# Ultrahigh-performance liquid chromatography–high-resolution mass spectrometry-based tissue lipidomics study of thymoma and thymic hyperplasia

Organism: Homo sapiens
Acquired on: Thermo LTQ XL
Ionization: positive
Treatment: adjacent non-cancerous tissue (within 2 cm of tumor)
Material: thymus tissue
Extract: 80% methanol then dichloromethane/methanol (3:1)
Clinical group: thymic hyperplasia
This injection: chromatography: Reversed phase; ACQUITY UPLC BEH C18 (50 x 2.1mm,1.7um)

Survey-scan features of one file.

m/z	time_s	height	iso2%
500.423	183	1.1e4	-
486.371	183	3.8e3	-
180.080	183	3.6e3	-
588.288	184	1.6e4	-
528.418	184	9.8e3	-
454.309	184	5.6e3	-
722.266	184	3.6e3	-
656.276	184	3.4e3	-
198.722	185	4.7e3	-
508.455	186	3.9e3	-
132.101	187	7.0e4	-
256.175	187	4.6e3	-
774.561	189	7.8e3	-
228.195	189	4.2e3	-
132.101	192	6.3e4	-
642.433	194	4.5e3	-
350.341	195	1.7e4	-
670.465	195	1.3e4	-
427.424	196	2.6e4	-
139.122	197	3.6e4	-
103.122	197	7.2e3	-
111.055	197	3.9e3	-
671.468	198	5.0e3	-
112.094	198	4.1e3	-
580.512	198	3.6e3	-
118.086	199	6.8e4	-
184.180	199	2.6e4	-
468.476	199	1.9e4	-
141.138	199	1.9e4	-
114.091	199	1.5e4	-
110.059	199	1.3e4	-
184.073	199	4.9e3	-
698.496	201	7.9e3	-
175.163	201	4.9e3	-
218.060	201	3.6e3	-
125.107	202	2.6e4	-
141.113	203	1.2e4	-
145.169	204	5.4e4	-
660.423	204	9.6e3	-
536.501	204	9.2e3	-
125.986	204	7.6e3	-
167.154	204	4.5e3	-
196.845	204	4.4e3	-
772.545	204	4.2e3	-
488.393	205	3.0e4	-
123.091	205	5.1e3	-
433.366	207	4.2e4	-
415.356	208	6.8e4	-
434.374	208	6.2e4	2
117.138	209	3.1e4	-
132.138	209	5.8e3	-
547.516	209	4.2e3	-
610.585	209	3.3e3	-
158.117	210	4.1e3	-
118.086	211	7.3e4	-
132.101	213	6.4e4	-
600.553	213	5.5e3	-
139.050	213	4.4e3	-
798.561	213	3.6e3	-
462.392	216	1.5e4	-
146.165	216	8.4e3	-
187.126	216	5.0e3	-
417.334	216	4.3e3	-
508.433	217	1.0e4	-
145.169	218	5.5e4	-
113.070	218	5.0e3	-
652.512	218	4.7e3	-
151.061	220	3.4e3	-
139.122	222	3.6e4	-
612.160	222	7.1e3	-
536.486	222	4.8e3	-
116.126	222	4.6e3	-
498.486	223	2.1e4	-
151.096	223	7.7e3	-
196.843	224	4.2e3	-
196.841	226	4.7e3	-
116.106	227	2.5e4	-
552.194	227	3.8e3	-
126.054	229	7.7e3	-
159.149	230	8.3e3	-
196.154	230	5.9e3	-
359.370	230	4.0e3	-
114.065	232	8.2e3	-
109.075	234	7.7e3	-
121.122	235	5.4e4	-
123.055	235	3.8e4	-
460.267	235	8.4e3	-
150.112	235	5.2e3	-
132.101	238	6.4e4	-
324.216	238	3.3e4	-
530.345	238	1.8e4	-
195.122	238	1.5e4	-
429.404	239	7.4e4	-
143.154	239	1.8e4	-
157.133	240	1.5e4	-
414.428	240	7.0e3	-
121.122	242	5.2e4	-
670.466	242	5.1e4	6
185.164	242	1.1e4	-
726.529	242	6.8e3	-
600.553	242	4.0e3	-
111.091	244	7.3e4	-
118.086	244	7.2e4	-
358.367	244	2.3e4	-
325.219	244	4.8e3	-
156.149	245	7.8e3	-
531.348	245	4.2e3	-
776.229	246	4.2e3	31
798.561	246	3.8e3	-
624.601	247	1.3e4	-
547.518	248	1.1e4	-
196.841	248	5.3e3	-
132.101	252	6.3e4	-
893.756	252	1.1e4	24
469.363	252	9.4e3	-
915.737	252	5.9e3	29
464.408	252	5.8e3	-
556.551	253	3.3e3	-
121.122	255	6.8e4	-
385.349	256	5.5e3	-
492.402	256	3.7e3	-
118.086	257	6.8e4	-
504.439	257	3.9e4	5
532.470	257	3.4e3	-
427.355	261	3.5e3	-
802.593	262	1.0e4	-
592.574	262	4.1e3	-
411.429	264	3.5e3	-
512.543	265	2.5e4	-
512.421	265	8.1e3	-
513.672	265	3.4e3	-
513.485	266	2.0e4	-
528.532	266	1.1e4	-
198.721	266	6.5e3	-
513.852	266	3.4e3	-
366.372	267	1.4e4	-
128.127	267	1.2e4	-
705.720	267	1.1e4	-
283.741	267	8.7e3	-
198.723	267	6.6e3	-
128.378	267	6.0e3	-
794.880	267	4.5e3	-
513.602	267	4.1e3	-
128.252	267	3.4e3	-
965.482	267	3.3e3	-
111.091	268	6.9e4	-
340.356	268	3.7e4	-
679.705	268	2.7e4	10
196.840	268	9.3e3	-
385.414	268	6.6e3	-
800.576	268	5.5e3	-
357.383	268	4.8e3	-
429.106	268	4.4e3	-
513.615	268	3.7e3	-
512.278	269	4.0e3	-
1142.282	269	3.3e3	-
196.836	270	8.3e3	-
654.542	272	5.0e3	-
512.483	273	2.8e4	-
273.493	273	4.9e3	-
388.392	273	4.8e3	-
826.593	273	4.3e3	-
111.091	275	7.3e4	-
132.101	275	6.7e4	-
145.169	275	6.3e4	-
212.149	275	9.2e3	-
802.592	277	9.5e3	-
196.838	277	6.8e3	-
102.125	277	4.8e3	-
198.725	277	3.5e3	-
416.371	278	4.8e3	-
804.550	278	3.6e3	-
111.091	279	6.5e4	-
100.111	282	2.2e4	-
698.496	282	1.2e4	16
670.464	282	4.5e3	-
457.434	282	3.6e3	-
182.165	283	1.1e4	-
210.196	283	4.2e3	-
496.507	287	2.4e4	-
800.577	287	5.3e3	-
430.400	287	3.8e3	-
385.346	288	3.9e4	-
528.496	288	1.1e4	-
136.061	288	5.0e3	-
121.122	290	7.3e4	-
726.528	290	5.2e3	-
146.173	290	3.4e3	-
111.091	292	6.8e4	-
780.551	292	7.3e3	-
123.055	293	3.7e4	-
145.169	294	6.5e4	-
103.122	294	7.8e3	-
156.149	294	6.8e3	-
158.117	294	4.3e3	-
628.585	295	6.5e3	-
144.138	295	3.4e3	-
324.216	296	3.5e4	-
437.344	296	2.2e4	-
130.086	298	1.4e4	-
464.371	298	5.2e3	-
157.133	299	1.5e4	-
113.070	299	5.0e3	-
116.143	300	3.7e4	-
447.381	301	7.4e3	-
547.517	302	3.3e4	-
652.633	302	2.4e4	7
686.553	302	3.5e3	-
686.179	303	6.9e3	26
139.050	305	4.4e3	-
574.532	305	4.0e3	-
680.579	306	4.0e3	-
658.621	307	4.2e3	-
196.838	308	5.3e3	-
526.517	309	6.8e4	4
626.212	309	3.8e3	45
652.548	309	3.7e3	-
171.149	310	4.3e4	-
104.106	310	2.0e4	-
139.122	312	3.7e4	-
754.535	312	5.5e3	-
102.130	313	3.6e3	-
111.091	315	6.6e4	-
145.169	315	6.5e4	-
130.158	315	2.4e4	-
830.566	315	1.4e4	-
214.089	315	1.0e4	-
240.180	315	7.6e3	-
141.113	320	1.2e4	-
123.055	321	3.8e4	-
144.101	321	1.1e4	-
698.497	322	3.5e4	9
118.122	322	4.6e3	-
100.075	323	8.7e3	-
1153.718	326	8.0e3	-
138.054	326	6.5e3	-
198.717	326	3.6e3	-
429.404	327	7.4e4	-
860.562	327	9.5e3	-
886.579	327	3.8e3	-
826.592	328	1.1e4	-
771.561	328	7.2e3	-
795.560	328	4.9e3	-
488.392	328	4.4e3	-
628.584	328	4.3e3	29
510.486	329	1.2e4	-
137.045	329	6.2e3	-
294.981	329	5.0e3	-
502.314	330	4.2e3	-
132.101	331	6.5e4	-
384.346	331	4.7e4	-
338.341	331	2.2e4	-
788.519	331	1.2e4	-
134.986	331	9.5e3	-
194.060	331	4.7e3	-
267.982	332	2.4e4	-
221.060	332	1.0e4	-
820.783	332	6.0e3	-
122.080	332	5.8e3	-
265.195	332	3.8e3	-
494.967	332	3.8e3	-
522.884	332	3.4e3	-
146.165	333	2.8e4	-
384.934	333	2.2e4	-
379.000	333	1.1e4	-
283.018	333	9.3e3	-
406.916	333	8.4e3	-
196.839	333	7.2e3	-
356.939	333	7.0e3	-
806.594	333	6.7e3	-
623.605	333	4.5e3	-
518.913	333	4.5e3	-
307.054	333	4.2e3	-
105.042	333	3.6e3	-
398.986	333	3.5e3	-
265.008	334	1.9e4	-
487.038	334	1.0e4	-
272.937	334	7.5e3	-
224.956	334	5.6e3	-
318.942	334	4.6e3	-
677.557	334	4.4e3	-
178.037	334	4.2e3	-
305.078	334	4.2e3	-
223.148	335	8.5e3	-
191.085	335	5.1e3	-
494.564	337	2.3e4	6
832.582	337	1.3e4	22
802.592	337	3.4e3	-
806.606	338	4.3e3	-
682.360	339	3.7e3	-
837.566	340	3.6e3	-
198.724	340	3.6e3	-
784.546	341	4.7e3	-
738.503	341	4.5e3	-
772.565	341	3.5e3	-
703.572	341	3.4e3	-
386.376	342	5.8e3	-
196.841	342	5.4e3	-
600.590	343	3.4e3	-
145.169	344	6.7e4	-
876.557	344	4.2e4	9
836.563	344	9.0e3	-
466.532	344	7.0e3	-
150.112	344	6.4e3	-
131.117	344	4.8e3	-
544.455	346	2.0e4	-
721.583	346	7.3e3	-
470.418	346	6.0e3	-
902.572	349	1.6e4	10
556.564	350	9.5e3	-
198.723	352	3.7e3	-
540.572	355	3.1e4	-
540.564	355	2.9e4	11
540.501	355	2.8e4	-
540.579	355	2.1e4	-
540.483	355	1.6e4	-
540.593	355	1.1e4	-
541.503	355	1.0e4	-
540.431	355	5.8e3	-
540.663	355	5.4e3	-
640.565	355	3.8e3	-
541.082	355	3.5e3	-
111.091	356	5.6e4	-
273.493	356	6.4e3	-
198.720	356	6.3e3	-
764.519	357	1.4e4	18
135.135	357	1.0e4	-
196.843	357	9.0e3	-
794.876	357	4.5e3	-
429.054	357	3.8e3	-
832.581	358	1.2e4	-
541.573	358	7.1e3	-
135.386	358	4.4e3	-
540.514	359	5.8e4	6
541.551	359	2.6e4	-
566.548	359	1.4e4	-
198.711	359	4.2e3	-
790.535	359	3.8e3	-
196.845	360	8.5e3	-
198.718	360	4.8e3	-
833.594	360	4.4e3	-
584.539	360	3.8e3	-
768.550	360	3.5e3	-
398.985	361	3.4e3	-
668.558	363	7.1e3	-
524.502	363	5.1e3	-
567.552	363	4.4e3	-
564.194	369	1.1e4	17
719.566	369	9.4e3	-
196.841	369	5.8e3	-
540.157	370	8.1e3	-
151.096	371	7.3e3	-
241.252	372	3.8e4	-
283.299	372	3.7e4	-
631.493	372	3.3e3	-
196.846	373	5.1e3	-
125.985	373	3.6e3	-
309.314	373	3.5e3	-
661.641	374	6.2e3	-
760.508	374	3.3e3	-
111.091	375	6.2e4	-
524.537	375	4.1e3	-
132.101	377	6.3e4	-
544.455	377	3.9e4	-
808.582	377	3.8e4	9
744.551	377	2.2e4	-
740.519	377	1.3e4	-
266.284	377	7.4e3	-
531.349	377	4.3e3	-
158.117	377	3.8e3	-
660.637	380	1.6e4	-
324.216	381	3.3e4	-
556.527	381	7.2e3	-
718.580	381	6.5e3	-
576.547	382	1.3e4	-
770.566	382	5.5e3	-
1024.675	382	5.3e3	23
686.553	382	3.4e3	-
858.597	383	7.8e3	20
103.122	383	7.8e3	-
150.112	383	5.7e3	-
157.133	385	1.2e4	-
832.582	386	2.0e4	15
437.344	386	1.3e4	-
460.267	386	8.4e3	-
582.506	386	8.1e3	-
194.117	386	4.1e3	-
554.476	387	3.7e3	-
116.143	388	4.0e4	-
792.587	388	4.7e3	-
436.341	389	7.3e4	-
115.122	389	7.3e4	-
145.169	390	6.2e4	-
132.101	390	6.1e4	-
111.091	390	5.9e4	-
555.544	392	5.6e3	-
196.839	392	4.7e3	-
198.726	393	3.4e3	-
510.486	394	2.3e4	-
703.657	396	4.3e3	-
